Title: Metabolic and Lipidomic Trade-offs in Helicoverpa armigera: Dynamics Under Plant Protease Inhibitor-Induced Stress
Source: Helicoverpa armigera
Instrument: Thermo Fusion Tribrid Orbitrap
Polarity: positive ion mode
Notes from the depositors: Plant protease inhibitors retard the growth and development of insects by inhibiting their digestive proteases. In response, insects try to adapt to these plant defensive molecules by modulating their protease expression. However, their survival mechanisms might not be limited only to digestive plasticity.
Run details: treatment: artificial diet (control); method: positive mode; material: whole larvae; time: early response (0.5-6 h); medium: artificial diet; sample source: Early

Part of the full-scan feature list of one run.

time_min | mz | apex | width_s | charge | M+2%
0.53 | 1043.242 | 3.9e4 | 4 | 3 | -
0.54 | 379.118 | 5.8e5 | 4 | - | -
0.54 | 365.103 | 5.1e5 | 4 | - | -
0.54 | 541.170 | 2.5e5 | 4 | - | -
0.54 | 384.769 | 1.1e5 | 7 | 2 | -
0.54 | 824.952 | 8.2e4 | 5 | 2 | -
0.57 | 266.158 | 9.3e5 | 8 | 1 | -
0.57 | 268.102 | 8.9e5 | 8 | 1 | -
0.57 | 485.355 | 3.6e5 | 7 | 1 | -
0.57 | 282.118 | 3.1e5 | 6 | - | -
0.57 | 362.190 | 2.1e5 | 6 | - | -
0.57 | 315.110 | 1.7e5 | 5 | - | -
0.57 | 294.143 | 1.4e5 | 7 | - | -
0.57 | 457.237 | 1.2e5 | 8 | - | -
0.57 | 502.215 | 1.1e5 | 5 | - | -
0.57 | 657.873 | 9.9e4 | 8 | 2 | -
0.57 | 354.127 | 9.7e4 | 5 | - | -
0.57 | 612.295 | 8.9e4 | 10 | - | -
0.57 | 585.296 | 8.6e4 | 6 | - | -
0.57 | 578.210 | 8.5e4 | 9 | - | -
0.57 | 607.378 | 8.5e4 | 7 | - | -
0.57 | 312.128 | 7.6e4 | 7 | - | -
0.57 | 357.174 | 7.6e4 | 7 | - | -
0.57 | 711.352 | 7.0e4 | 6 | - | -
0.57 | 780.493 | 6.7e4 | 6 | - | -
0.57 | 282.113 | 6.3e4 | 13 | - | -
0.57 | 276.142 | 5.5e4 | 9 | - | -
0.57 | 302.194 | 5.2e4 | 13 | - | -
0.60 | 381.077 | 4.7e5 | 9 | - | -
0.60 | 254.159 | 4.6e5 | 10 | 1 | 7
0.60 | 395.092 | 2.8e5 | 7 | - | -
0.60 | 563.218 | 2.7e5 | 7 | 1 | -
0.60 | 494.184 | 2.4e5 | 9 | - | -
0.60 | 387.153 | 2.3e5 | 14 | 1 | -
0.60 | 279.132 | 2.2e5 | 9 | - | -
0.60 | 557.145 | 2.0e5 | 9 | - | -
0.60 | 519.189 | 1.7e5 | 8 | 1 | -
0.60 | 273.046 | 1.6e5 | 7 | - | -
0.60 | 267.143 | 1.6e5 | 9 | - | -
0.60 | 670.337 | 1.5e5 | 7 | - | -
0.60 | 388.252 | 1.5e5 | 13 | - | -
0.60 | 269.159 | 1.4e5 | 13 | - | -
0.60 | 760.431 | 1.3e5 | 10 | 1 | -
0.60 | 476.304 | 1.2e5 | 11 | - | -
0.60 | 286.174 | 1.2e5 | 13 | - | -
0.60 | 325.111 | 1.2e5 | 7 | - | -
0.60 | 357.211 | 1.2e5 | 9 | - | -
0.60 | 604.294 | 1.2e5 | 9 | - | -
0.60 | 272.159 | 1.1e5 | 11 | - | -
0.60 | 294.153 | 1.1e5 | 9 | - | -
0.60 | 288.190 | 1.1e5 | 16 | - | -
0.60 | 343.195 | 1.1e5 | 9 | - | -
0.60 | 286.149 | 1.1e5 | 9 | - | -
0.60 | 560.324 | 1.1e5 | 9 | - | -
0.60 | 474.215 | 1.1e5 | 9 | - | -
0.60 | 652.398 | 1.1e5 | 7 | - | -
0.60 | 260.051 | 1.0e5 | 7 | - | -
0.60 | 316.185 | 1.0e5 | 11 | - | -
0.60 | 516.299 | 9.6e4 | 9 | - | -
0.60 | 260.159 | 9.3e4 | 9 | - | -
0.60 | 472.273 | 9.3e4 | 7 | - | -
0.60 | 330.200 | 9.1e4 | 7 | - | -
0.60 | 708.425 | 8.9e4 | 7 | - | -
0.60 | 608.382 | 8.7e4 | 7 | - | -
0.60 | 520.329 | 8.6e4 | 11 | - | -
0.60 | 604.350 | 8.4e4 | 7 | - | -
0.60 | 375.185 | 8.4e4 | 7 | - | -
0.60 | 498.300 | 8.1e4 | 9 | - | -
0.60 | 344.179 | 8.1e4 | 11 | - | -
0.60 | 290.133 | 7.8e4 | 9 | - | -
0.60 | 428.247 | 7.7e4 | 9 | - | -
0.60 | 284.098 | 7.7e4 | 9 | - | -
0.60 | 360.148 | 7.5e4 | 11 | - | -
0.60 | 634.352 | 7.4e4 | 9 | - | -
0.60 | 522.200 | 7.2e4 | 6 | - | -
0.60 | 326.205 | 7.1e4 | 13 | - | -
0.60 | 564.356 | 6.6e4 | 10 | - | -
0.60 | 329.180 | 6.3e4 | 9 | - | -
0.60 | 314.169 | 6.2e4 | 9 | - | -
0.60 | 318.200 | 6.2e4 | 11 | - | -
0.60 | 751.362 | 6.1e4 | 7 | - | -
0.60 | 255.132 | 5.8e4 | 9 | - | -
0.60 | 692.403 | 5.6e4 | 5 | - | -
0.60 | 255.144 | 5.4e4 | 11 | - | -
0.60 | 355.195 | 5.4e4 | 7 | - | -
0.60 | 273.143 | 5.4e4 | 9 | - | -
0.60 | 403.252 | 5.2e4 | 7 | - | -
0.60 | 385.242 | 5.2e4 | 11 | - | -
0.60 | 392.179 | 5.2e4 | 9 | - | -
0.60 | 599.853 | 5.0e4 | 12 | - | -
0.60 | 352.195 | 5.0e4 | 7 | - | -
0.60 | 302.205 | 4.9e4 | 9 | - | -
0.60 | 326.169 | 4.7e4 | 9 | - | -
0.60 | 270.143 | 4.3e4 | 11 | - | -
0.60 | 423.221 | 4.3e4 | 11 | - | -
0.60 | 332.216 | 4.1e4 | 9 | - | -
0.60 | 285.133 | 4.0e4 | 9 | - | -
0.60 | 383.201 | 3.8e4 | 7 | - | -
0.60 | 347.190 | 3.8e4 | 7 | - | -
0.60 | 328.137 | 3.8e4 | 9 | - | -
0.63 | 265.110 | 6.4e5 | 13 | 1 | 15
0.63 | 371.238 | 4.4e5 | 9 | - | -
0.63 | 377.143 | 4.0e5 | 14 | 1 | -
0.63 | 280.090 | 3.9e5 | 9 | 1 | -
0.63 | 282.047 | 3.7e5 | 9 | - | -
0.63 | 283.173 | 3.4e5 | 11 | - | -
0.63 | 336.211 | 3.2e5 | 7 | - | -
0.63 | 307.042 | 2.7e5 | 7 | - | -
0.63 | 480.279 | 2.0e5 | 13 | 1 | -
0.63 | 322.053 | 1.8e5 | 9 | - | -
0.63 | 257.146 | 1.5e5 | 7 | - | -
0.63 | 432.278 | 1.5e5 | 11 | - | -
0.63 | 261.143 | 1.4e5 | 13 | - | -
0.63 | 515.113 | 1.4e5 | 9 | - | -
0.63 | 261.129 | 1.4e5 | 11 | - | -
0.63 | 348.116 | 1.2e5 | 7 | - | -
0.63 | 344.226 | 1.2e5 | 13 | - | -
0.63 | 300.200 | 1.1e5 | 11 | - | -
0.63 | 487.296 | 1.0e5 | 11 | - | -
0.63 | 493.202 | 1.0e5 | 7 | - | -
0.63 | 543.129 | 9.9e4 | 7 | - | -
0.63 | 274.103 | 9.8e4 | 7 | - | -
0.63 | 401.285 | 9.8e4 | 11 | - | -
0.63 | 537.228 | 9.0e4 | 7 | - | -
0.63 | 358.195 | 8.9e4 | 11 | - | -
0.63 | 327.199 | 8.5e4 | 13 | - | -
0.63 | 581.254 | 8.4e4 | 9 | - | -
0.63 | 391.037 | 7.7e4 | 7 | - | -
0.63 | 387.269 | 7.5e4 | 9 | - | -
0.63 | 266.041 | 7.4e4 | 7 | - | -
0.63 | 324.130 | 7.3e4 | 7 | - | -
0.63 | 350.084 | 7.2e4 | 9 | - | -
0.63 | 236.991 | 7.0e4 | 7 | - | -
0.63 | 381.151 | 7.0e4 | 9 | - | -
0.63 | 336.068 | 6.6e4 | 9 | - | -
0.63 | 339.226 | 6.4e4 | 11 | - | -
0.63 | 333.083 | 6.3e4 | 7 | - | -
0.63 | 746.381 | 6.2e4 | 11 | - | -
0.63 | 320.158 | 6.0e4 | 7 | - | -
0.63 | 371.226 | 5.9e4 | 13 | - | -
0.63 | 295.163 | 5.8e4 | 11 | - | -
0.63 | 258.143 | 5.7e4 | 11 | - | -
0.63 | 375.127 | 5.6e4 | 13 | - | -
0.63 | 359.226 | 5.3e4 | 9 | - | -
0.63 | 523.251 | 5.0e4 | 9 | - | -
0.63 | 383.226 | 4.8e4 | 7 | - | -
0.63 | 502.284 | 4.5e4 | 7 | - | -
0.63 | 457.288 | 4.5e4 | 13 | - | -
0.63 | 270.191 | 4.3e4 | 9 | - | -
0.63 | 442.263 | 4.0e4 | 7 | - | -
0.66 | 321.129 | 8.3e5 | 11 | 1 | 8
0.66 | 257.991 | 7.5e5 | 7 | - | -
0.66 | 273.119 | 6.1e5 | 7 | - | -
0.66 | 365.155 | 3.7e5 | 7 | - | -
0.66 | 281.007 | 3.6e5 | 7 | - | -
0.66 | 263.137 | 3.4e5 | 13 | - | -
0.66 | 425.108 | 2.8e5 | 9 | 1 | -
0.66 | 409.181 | 2.6e5 | 7 | - | -
0.66 | 453.207 | 1.8e5 | 9 | - | -
0.66 | 415.099 | 1.7e5 | 9 | - | -
0.66 | 283.050 | 1.6e5 | 9 | - | -
0.66 | 255.216 | 1.5e5 | 11 | - | -
0.66 | 497.233 | 1.3e5 | 7 | - | -
0.66 | 265.033 | 1.3e5 | 5 | - | -
0.66 | 382.188 | 1.2e5 | 7 | - | -
0.66 | 402.177 | 1.1e5 | 7 | - | -
0.66 | 222.987 | 1.1e5 | 9 | - | -
0.66 | 239.147 | 1.0e5 | 11 | - | -
0.66 | 366.211 | 1.0e5 | 14 | - | -
0.66 | 301.093 | 9.7e4 | 9 | - | -
0.66 | 541.259 | 8.5e4 | 7 | - | -
0.66 | 412.207 | 8.3e4 | 9 | - | -
0.66 | 369.247 | 8.2e4 | 9 | - | -
0.66 | 331.232 | 8.1e4 | 11 | - | -
0.66 | 483.073 | 8.1e4 | 9 | - | -
0.66 | 340.184 | 7.8e4 | 13 | - | -
0.66 | 449.176 | 7.5e4 | 7 | - | -
0.66 | 350.241 | 7.5e4 | 7 | - | -
0.66 | 518.234 | 7.0e4 | 9 | - | -
0.66 | 299.098 | 6.8e4 | 7 | - | -
0.66 | 302.148 | 6.3e4 | 11 | - | -
0.66 | 317.098 | 6.1e4 | 9 | - | -
0.66 | 298.095 | 5.8e4 | 11 | - | -
0.66 | 298.114 | 5.6e4 | 9 | - | -
0.66 | 540.336 | 5.4e4 | 7 | - | -
0.66 | 310.114 | 5.3e4 | 7 | - | -
0.66 | 417.211 | 5.1e4 | 7 | - | -
0.66 | 405.150 | 5.1e4 | 7 | - | -
0.66 | 425.273 | 4.8e4 | 7 | - | -
0.66 | 599.282 | 4.6e4 | 13 | - | -
0.66 | 310.174 | 4.3e4 | 9 | - | -
0.66 | 359.263 | 3.9e4 | 7 | - | -
0.69 | 281.105 | 3.8e5 | 13 | 1 | -
0.69 | 349.160 | 2.4e5 | 9 | - | -
0.69 | 312.190 | 1.7e5 | 16 | - | -
0.69 | 274.211 | 1.5e5 | 9 | - | -
0.69 | 241.996 | 1.3e5 | 7 | - | -
0.69 | 306.212 | 1.0e5 | 13 | - | -
0.69 | 279.168 | 9.7e4 | 11 | - | -
0.69 | 342.200 | 7.6e4 | 11 | - | -
0.69 | 342.236 | 7.5e4 | 9 | - | -
0.69 | 497.259 | 7.4e4 | 11 | - | -
0.69 | 291.118 | 6.6e4 | 7 | - | -
0.69 | 316.210 | 6.3e4 | 20 | - | -
0.69 | 439.289 | 5.7e4 | 7 | - | -
0.69 | 357.247 | 5.5e4 | 11 | - | -
0.69 | 449.167 | 5.3e4 | 7 | - | -
0.69 | 269.124 | 5.0e4 | 13 | - | -
0.69 | 262.127 | 4.5e4 | 13 | - | -
0.69 | 357.237 | 4.1e4 | 13 | - | -
0.69 | 274.068 | 4.0e4 | 9 | - | -
0.72 | 387.139 | 4.0e5 | 9 | 1 | -
0.72 | 259.983 | 2.2e5 | 7 | - | -
0.72 | 260.195 | 1.9e5 | 13 | - | -
0.72 | 305.134 | 1.9e5 | 7 | - | -
0.72 | 328.231 | 1.8e5 | 9 | - | -
0.72 | 299.253 | 1.4e5 | 13 | - | -
0.72 | 566.305 | 1.3e5 | 13 | - | -
0.72 | 267.178 | 1.3e5 | 9 | - | -
0.72 | 288.201 | 1.0e5 | 14 | - | -
0.72 | 288.226 | 1.0e5 | 9 | - | -
0.72 | 267.205 | 9.3e4 | 13 | - | -
0.72 | 311.204 | 8.6e4 | 9 | - | -
0.72 | 285.074 | 7.8e4 | 9 | - | -
0.72 | 608.293 | 7.7e4 | 7 | - | -
0.72 | 417.330 | 7.6e4 | 9 | - | -
0.72 | 457.217 | 7.2e4 | 16 | - | -
0.72 | 376.221 | 6.9e4 | 7 | - | -
0.72 | 301.103 | 6.5e4 | 7 | - | -
0.72 | 584.316 | 6.2e4 | 14 | - | -
0.72 | 604.261 | 5.9e4 | 13 | - | -
0.72 | 431.157 | 5.9e4 | 13 | - | -
0.72 | 281.220 | 5.8e4 | 7 | - | -
0.72 | 369.211 | 5.3e4 | 11 | - | -
0.72 | 484.299 | 5.0e4 | 7 | - | -
0.72 | 406.052 | 4.7e4 | 9 | - | -
0.72 | 322.185 | 4.5e4 | 11 | - | -
0.72 | 369.128 | 4.2e4 | 7 | - | -
0.72 | 347.314 | 4.0e4 | 7 | - | -
0.72 | 576.347 | 4.0e4 | 9 | - | -
0.72 | 444.007 | 4.0e4 | 7 | - | -
0.72 | 416.011 | 3.8e4 | 7 | - | -
0.75 | 262.236 | 7.1e5 | 9 | 1 | -
0.75 | 383.181 | 5.8e5 | 13 | 1 | -
0.75 | 435.221 | 4.2e5 | 9 | 1 | -
0.75 | 466.288 | 2.3e5 | 9 | - | -
0.75 | 311.123 | 2.1e5 | 13 | - | -
0.75 | 313.139 | 1.8e5 | 14 | - | -
0.75 | 606.277 | 1.8e5 | 18 | - | -
0.75 | 371.144 | 1.7e5 | 9 | - | -
0.75 | 459.304 | 1.5e5 | 16 | - | -
0.75 | 570.337 | 1.4e5 | 11 | 1 | -
0.75 | 473.177 | 1.4e5 | 9 | - | -
0.75 | 345.129 | 1.1e5 | 11 | - | -
0.75 | 531.254 | 1.1e5 | 11 | 1 | -
0.75 | 309.108 | 8.4e4 | 11 | - | -
0.75 | 300.191 | 8.1e4 | 14 | - | -
0.75 | 568.308 | 7.8e4 | 9 | - | -
0.75 | 351.200 | 7.2e4 | 7 | - | -
0.75 | 399.319 | 6.9e4 | 7 | - | -
0.75 | 399.175 | 6.8e4 | 16 | - | -
0.75 | 413.155 | 6.7e4 | 11 | - | -
0.75 | 359.144 | 6.6e4 | 9 | - | -
0.75 | 339.118 | 6.4e4 | 13 | - | -
0.75 | 329.134 | 6.2e4 | 11 | - | -
0.75 | 379.159 | 5.7e4 | 7 | - | -
0.75 | 461.319 | 5.5e4 | 11 | - | -
0.75 | 315.118 | 5.5e4 | 9 | - | -
0.75 | 429.329 | 5.4e4 | 7 | - | -
0.75 | 471.278 | 5.3e4 | 7 | - | -
0.75 | 327.118 | 5.2e4 | 14 | - | -
0.75 | 284.205 | 4.9e4 | 7 | - | -
0.75 | 299.123 | 4.7e4 | 7 | - | -
0.75 | 353.134 | 4.6e4 | 7 | - | -
0.75 | 517.205 | 4.6e4 | 13 | - | -
0.75 | 410.228 | 4.5e4 | 14 | - | -
0.75 | 459.233 | 4.3e4 | 9 | - | -
0.75 | 504.244 | 4.2e4 | 7 | - | -
0.75 | 357.129 | 4.0e4 | 13 | - | -
0.75 | 371.108 | 3.9e4 | 11 | - | -
0.75 | 415.278 | 3.8e4 | 7 | - | -
0.78 | 367.137 | 4.7e5 | 9 | 1 | -
0.78 | 412.243 | 3.4e5 | 11 | 1 | -
0.78 | 405.093 | 1.5e5 | 9 | - | -
0.78 | 330.194 | 1.2e5 | 9 | - | -
0.78 | 393.201 | 9.5e4 | 11 | - | -
0.78 | 389.119 | 8.4e4 | 13 | - | -
0.78 | 337.139 | 8.2e4 | 13 | - | -
0.78 | 222.028 | 8.1e4 | 16 | - | -
0.78 | 981.476 | 7.6e4 | 9 | - | -
0.78 | 290.205 | 7.5e4 | 16 | - | -
0.78 | 439.278 | 7.1e4 | 14 | - | -
0.78 | 409.303 | 6.5e4 | 11 | - | -
0.78 | 265.082 | 6.5e4 | 7 | - | -
0.78 | 356.277 | 6.2e4 | 16 | - | -
0.78 | 397.160 | 5.5e4 | 14 | - | -
0.78 | 413.335 | 5.0e4 | 7 | - | -
0.78 | 403.172 | 4.8e4 | 20 | - | -
0.78 | 255.157 | 4.4e4 | 23 | - | -
0.78 | 431.345 | 4.3e4 | 7 | - | -
0.78 | 268.152 | 4.2e4 | 9 | - | -
0.81 | 443.238 | 8.6e5 | 11 | 1 | -
0.81 | 943.521 | 5.8e5 | 9 | 1 | 16
0.81 | 423.283 | 4.0e5 | 32 | 1 | -
0.81 | 395.217 | 3.4e5 | 11 | 1 | -
0.81 | 510.280 | 2.9e5 | 9 | 1 | -
0.81 | 439.207 | 2.9e5 | 18 | 1 | -
0.81 | 340.155 | 2.6e5 | 7 | - | -
0.81 | 385.196 | 2.4e5 | 14 | 1 | -
0.81 | 381.165 | 1.8e5 | 14 | 1 | -
0.81 | 269.173 | 1.6e5 | 11 | - | -
0.81 | 327.214 | 1.2e5 | 18 | - | -
0.81 | 387.212 | 9.1e4 | 13 | - | -
0.81 | 437.191 | 9.1e4 | 13 | - | -
0.81 | 385.256 | 9.0e4 | 13 | - | -
0.81 | 285.108 | 8.6e4 | 14 | - | -
0.81 | 548.295 | 8.3e4 | 13 | - | -
0.81 | 308.220 | 8.3e4 | 9 | - | -
0.81 | 433.172 | 7.8e4 | 11 | - | -
0.81 | 367.207 | 6.9e4 | 16 | - | -
0.81 | 383.240 | 6.6e4 | 18 | - | -
0.81 | 411.175 | 5.9e4 | 13 | - | -
0.81 | 341.134 | 5.8e4 | 11 | - | -
0.81 | 548.236 | 5.7e4 | 13 | - | -
0.81 | 292.175 | 5.7e4 | 7 | - | -
0.81 | 307.129 | 5.4e4 | 11 | - | -
0.81 | 377.206 | 5.4e4 | 7 | - | -
0.81 | 526.274 | 5.4e4 | 14 | - | -
0.81 | 434.254 | 5.2e4 | 11 | - | -
0.81 | 422.309 | 5.2e4 | 7 | - | -
0.81 | 347.181 | 5.1e4 | 13 | - | -
0.81 | 257.173 | 5.1e4 | 16 | - | -
0.81 | 349.256 | 5.0e4 | 7 | - | -
0.81 | 309.225 | 5.0e4 | 9 | - | -
0.81 | 379.149 | 4.7e4 | 13 | - | -
0.81 | 293.113 | 4.6e4 | 16 | - | -
0.81 | 373.267 | 4.6e4 | 9 | - | -
0.81 | 632.317 | 4.6e4 | 7 | - | -
0.81 | 399.078 | 4.3e4 | 9 | - | -
0.81 | 411.212 | 3.9e4 | 16 | - | -
0.81 | 397.267 | 3.8e4 | 18 | - | -
0.81 | 382.256 | 3.8e4 | 11 | - | -
0.84 | 590.282 | 9.3e5 | 11 | 1 | 6
0.84 | 344.210 | 6.1e5 | 7 | 1 | -
0.84 | 309.204 | 5.7e5 | 14 | 1 | -
0.84 | 568.321 | 5.7e5 | 14 | 1 | -
0.84 | 441.293 | 5.4e5 | 14 | 1 | -
0.84 | 291.194 | 4.8e5 | 18 | 1 | -
0.84 | 441.222 | 3.6e5 | 16 | 1 | -
0.84 | 479.249 | 2.6e5 | 18 | 1 | -
0.84 | 462.340 | 2.0e5 | 9 | - | -
0.84 | 320.216 | 1.9e5 | 22 | 1 | -
0.84 | 399.283 | 1.5e5 | 13 | - | -
0.84 | 363.154 | 1.5e5 | 16 | - | -
0.84 | 508.264 | 1.3e5 | 13 | 1 | -
0.84 | 328.223 | 1.2e5 | 7 | - | -
0.84 | 427.264 | 1.2e5 | 14 | - | -
0.84 | 273.183 | 1.1e5 | 16 | - | -
0.84 | 407.157 | 1.1e5 | 13 | - | -
0.84 | 307.188 | 1.0e5 | 16 | - | -
0.84 | 496.324 | 1.0e5 | 9 | - | -
0.84 | 325.199 | 8.2e4 | 16 | - | -
0.84 | 339.155 | 7.7e4 | 16 | - | -
0.84 | 480.304 | 7.2e4 | 13 | - | -
0.84 | 455.201 | 7.1e4 | 18 | - | -
0.84 | 342.152 | 6.8e4 | 7 | - | -
0.84 | 341.170 | 6.8e4 | 11 | - | -
0.84 | 347.241 | 5.6e4 | 14 | - | -
0.84 | 471.196 | 5.2e4 | 13 | - | -
0.84 | 282.145 | 5.1e4 | 7 | - | -
0.84 | 325.139 | 4.7e4 | 9 | - | -
0.84 | 460.324 | 4.7e4 | 9 | - | -
0.84 | 417.200 | 4.4e4 | 9 | - | -
0.84 | 362.251 | 4.0e4 | 14 | - | -
0.84 | 446.309 | 4.0e4 | 11 | - | -
0.84 | 420.356 | 3.8e4 | 11 | - | -
0.84 | 343.150 | 3.7e4 | 13 | - | -
0.87 | 293.209 | 8.3e5 | 23 | - | -
0.87 | 588.266 | 3.6e5 | 14 | 1 | -
0.87 | 481.264 | 2.7e5 | 11 | 1 | -
0.87 | 405.272 | 2.6e5 | 14 | 1 | -
0.87 | 552.267 | 2.3e5 | 13 | 1 | -
0.87 | 329.230 | 2.2e5 | 16 | 1 | -
0.87 | 397.196 | 2.2e5 | 20 | 1 | -
0.87 | 592.298 | 2.1e5 | 9 | 1 | -
0.87 | 574.308 | 1.9e5 | 18 | 1 | -
0.87 | 297.144 | 1.9e5 | 13 | - | -
0.87 | 269.079 | 1.3e5 | 9 | - | -
0.87 | 466.173 | 1.0e5 | 11 | - | -
0.87 | 456.329 | 9.5e4 | 11 | - | -
0.87 | 474.259 | 8.6e4 | 9 | - | -
0.87 | 463.275 | 8.5e4 | 14 | - | -
0.87 | 369.222 | 7.9e4 | 14 | - | -
0.87 | 334.293 | 7.5e4 | 7 | - | -
0.87 | 393.309 | 7.1e4 | 11 | - | -
0.87 | 448.324 | 6.7e4 | 9 | - | -
0.87 | 401.155 | 6.6e4 | 13 | - | -
0.87 | 449.146 | 6.6e4 | 9 | - | -
0.87 | 349.235 | 6.2e4 | 13 | - | -
0.87 | 425.248 | 5.6e4 | 18 | - | -
